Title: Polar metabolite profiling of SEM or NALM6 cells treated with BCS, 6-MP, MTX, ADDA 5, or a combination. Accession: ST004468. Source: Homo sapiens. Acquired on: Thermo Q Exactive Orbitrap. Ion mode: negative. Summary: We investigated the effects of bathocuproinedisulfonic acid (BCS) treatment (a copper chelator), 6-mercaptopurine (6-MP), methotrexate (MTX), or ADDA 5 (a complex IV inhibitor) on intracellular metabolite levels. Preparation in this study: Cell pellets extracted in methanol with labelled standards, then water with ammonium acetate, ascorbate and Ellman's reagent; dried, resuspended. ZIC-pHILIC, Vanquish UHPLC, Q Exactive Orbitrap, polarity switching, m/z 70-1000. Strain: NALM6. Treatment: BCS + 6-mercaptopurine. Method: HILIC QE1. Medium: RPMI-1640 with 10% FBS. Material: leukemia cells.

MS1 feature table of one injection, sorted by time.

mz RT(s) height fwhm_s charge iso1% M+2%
393.014 476 1.0e6 4 - - -
337.042 476 9.5e5 5 - - -
475.067 476 9.1e5 4 - - -
349.042 476 8.9e5 4 - - -
387.038 476 8.9e5 4 - - -
321.047 476 8.7e5 4 - - -
382.966 476 8.7e5 4 - - -
372.039 476 8.6e5 4 - - -
86.001 476 8.5e5 8 - - -
337.090 476 7.8e5 4 - - -
276.988 476 7.8e5 4 - - -
437.021 476 7.8e5 5 - - -
148.033 476 7.8e5 26 - - -
609.935 476 7.7e5 4 - - -
330.047 476 7.6e5 4 1 5 -
342.058 476 7.5e5 4 - - -
259.978 476 7.5e5 4 - - -
249.022 476 6.8e5 6 - - -
246.034 476 6.8e5 4 - - -
291.073 476 6.6e5 4 - - -
339.058 476 6.4e5 4 - - -
275.042 476 6.4e5 4 - - -
472.057 476 6.3e5 4 - - -
116.983 476 6.0e5 11 - - -
287.041 476 6.0e5 4 - - -
476.051 476 5.9e5 5 - - -
319.079 476 5.4e5 4 - - -
274.057 476 5.1e5 4 - - -
423.079 476 4.6e5 5 - - -
477.070 476 4.4e5 4 - - -
375.016 476 4.3e5 4 - - -
281.471 478 6.4e5 5 - - -
311.062 478 5.0e5 5 - - -
350.049 478 4.6e5 5 - - -
73.030 480 2.4e6 6 - - -
83.014 480 1.9e6 18 - - -
72.993 480 1.7e6 10 - - -
260.993 480 1.0e6 5 - - -
174.962 481 5.2e6 8 - - -
257.982 481 4.9e6 5 1 17 -
